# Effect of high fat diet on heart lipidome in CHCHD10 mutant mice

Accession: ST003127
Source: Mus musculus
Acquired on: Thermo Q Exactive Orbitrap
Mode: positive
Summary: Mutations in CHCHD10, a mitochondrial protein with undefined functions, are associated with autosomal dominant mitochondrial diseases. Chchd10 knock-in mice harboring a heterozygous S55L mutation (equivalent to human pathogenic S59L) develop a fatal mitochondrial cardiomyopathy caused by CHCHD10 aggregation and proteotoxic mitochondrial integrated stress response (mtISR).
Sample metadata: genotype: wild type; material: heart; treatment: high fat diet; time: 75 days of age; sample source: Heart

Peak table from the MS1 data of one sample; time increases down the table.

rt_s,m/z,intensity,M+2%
871,629.438,2.5e5,-
871,843.510,2.4e5,-
872,923.499,1.3e6,21
872,339.289,3.1e5,-
874,929.511,1.9e6,-
874,826.534,1.4e6,-
874,945.484,2.8e5,-
874,840.574,2.6e5,-
875,784.487,1.5e6,-
875,770.511,5.3e5,-
875,930.604,4.0e5,-
875,906.598,3.9e5,-
875,800.461,2.6e5,-
875,941.467,2.3e5,-
876,752.518,2.0e6,-
876,762.541,1.0e6,-
876,768.492,5.8e5,-
876,842.506,4.2e5,-
876,1014.489,3.5e5,-
877,880.583,3.9e6,21
877,688.490,1.3e6,11
877,573.487,3.8e5,-
878,693.445,4.3e5,-
879,834.601,4.0e5,23
879,928.589,3.2e5,-
879,837.495,2.6e5,-
881,650.498,2.6e5,-
884,429.372,3.1e6,5
884,689.557,2.1e5,-
887,857.516,2.5e6,-
887,814.533,1.1e6,-
887,784.513,8.6e5,10
887,879.494,6.4e5,-
887,873.483,4.4e5,-
887,838.536,2.3e5,-
888,704.522,1.0e6,-
889,575.502,3.9e6,10
889,835.530,1.8e6,26
889,929.590,2.3e5,-
890,651.533,2.5e5,-
891,788.558,1.1e6,-
891,850.605,7.3e5,-
891,738.646,3.4e5,-
892,817.559,5.6e5,-
892,965.541,4.6e5,-
892,948.503,4.3e5,-
894,810.527,2.0e6,-
894,829.052,2.0e6,-
894,422.761,7.2e5,-
894,714.506,6.4e5,-
894,832.507,5.8e5,-
894,863.554,4.7e5,-
894,617.513,4.3e5,-
894,786.596,4.1e5,-
894,894.540,4.1e5,-
895,913.526,4.8e6,14
895,896.535,2.1e6,-
895,864.618,1.0e6,-
895,886.507,6.8e5,-
895,890.521,5.8e5,-
895,686.181,5.0e5,-
895,864.516,3.9e5,-
895,825.539,3.8e5,-
896,926.527,4.3e5,-
897,878.572,5.2e6,-
897,961.673,5.1e5,-
897,899.502,4.6e5,-
898,601.518,5.3e6,11
898,883.529,3.0e6,-
898,809.682,3.4e5,-
899,861.545,2.5e6,-
899,905.508,6.9e5,-
899,841.554,5.1e5,-
901,870.538,1.8e6,-
901,795.513,5.8e5,-
901,766.566,4.0e5,-
901,802.593,3.9e5,-
902,372.318,1.0e6,-
902,939.541,6.9e5,-
903,840.548,7.1e5,-
903,388.341,6.9e5,-
903,788.598,6.0e5,-
903,889.641,4.0e5,-
903,785.588,3.9e5,-
903,712.489,2.7e5,-
904,778.535,3.8e6,-
904,764.557,2.6e6,-
904,647.502,1.0e6,-
904,871.543,9.9e5,-
904,818.510,4.5e5,-
904,705.524,3.1e5,-
904,876.798,2.9e5,-
904,821.582,2.7e5,-
904,844.439,2.6e5,-
904,657.505,2.3e5,-
904,618.516,2.2e5,-
905,802.534,1.9e6,-
905,794.507,1.1e6,-
905,599.502,8.5e5,-
905,890.642,4.4e5,-
905,807.996,3.1e5,-
905,771.517,3.1e5,-
905,849.461,2.5e5,-
905,872.474,2.3e5,-
905,392.287,2.1e5,-
906,826.476,4.2e6,20
906,832.485,2.9e6,14
906,464.445,1.9e6,13
906,626.214,9.6e5,43
906,482.456,8.8e5,-
906,483.460,4.7e5,-
906,692.520,4.4e5,-
906,754.536,3.6e5,-
906,393.297,2.3e5,-
908,721.584,2.2e6,-
908,743.566,4.9e5,-
908,952.439,2.5e5,-
908,521.416,2.1e5,-
909,639.501,1.1e6,-
909,504.438,1.0e6,14
909,731.737,3.9e5,-
909,900.469,2.7e5,-
910,366.372,5.1e6,4
910,711.540,3.4e6,12
910,792.516,1.8e6,-
910,917.461,5.5e5,-
910,727.513,4.7e5,-
910,814.497,4.7e5,-
910,834.526,4.6e5,-
910,848.457,4.1e5,-
910,894.453,3.4e5,-
910,819.512,3.3e5,-
910,520.412,3.1e5,-
910,349.346,2.8e5,-
910,662.946,2.2e5,-
911,723.592,2.3e5,-
912,666.530,8.1e5,-
912,659.427,5.4e5,-
912,607.492,3.2e5,-
912,848.573,2.6e5,-
912,796.515,2.3e5,-
913,643.453,1.0e6,-
913,705.722,2.3e5,-
915,638.498,2.5e6,-
915,621.471,3.8e5,-
915,774.562,2.9e5,-
915,669.467,2.2e5,-
916,738.506,3.9e6,-
916,760.485,9.8e5,-
916,667.532,3.8e5,-
916,660.430,3.0e5,-
917,340.357,1.2e6,-
917,1087.683,4.1e5,-
918,811.603,5.3e5,-
918,824.576,5.1e5,-
918,862.507,4.3e5,-
918,837.548,3.1e5,-
919,905.504,7.8e5,-
919,826.595,6.9e5,-
919,791.574,6.1e5,-
919,924.505,3.6e5,-
919,622.475,2.5e5,-
919,959.515,2.4e5,-
919,655.491,2.3e5,-
920,889.527,4.0e6,14
920,738.541,7.5e5,-
920,1195.830,6.4e5,-
920,863.511,4.8e5,-
920,447.346,3.4e5,-
920,863.557,2.5e5,-
920,936.510,2.3e5,-
922,371.315,3.4e6,-
922,805.050,1.2e6,-
922,810.602,8.2e5,-
922,866.521,5.8e5,-
922,902.525,4.0e5,-
922,410.761,3.7e5,-
922,991.484,3.6e5,-
922,837.558,3.5e5,-
922,764.515,3.3e5,-
922,826.049,2.1e5,-
923,868.529,1.5e6,-
923,872.536,1.5e6,110
923,664.513,1.0e6,-
923,937.676,7.1e5,-
923,633.508,5.2e5,-
923,786.528,4.9e5,-
923,827.602,4.0e5,-
923,844.582,3.8e5,-
923,941.538,3.7e5,-
923,794.057,3.4e5,-
923,991.635,3.1e5,-
923,940.522,2.7e5,-
923,284.331,2.4e5,-
924,840.621,9.1e5,26
924,862.553,5.0e5,-
924,861.546,4.9e5,-
925,569.540,1.3e6,-
925,851.551,5.5e5,-
925,875.635,4.7e5,-
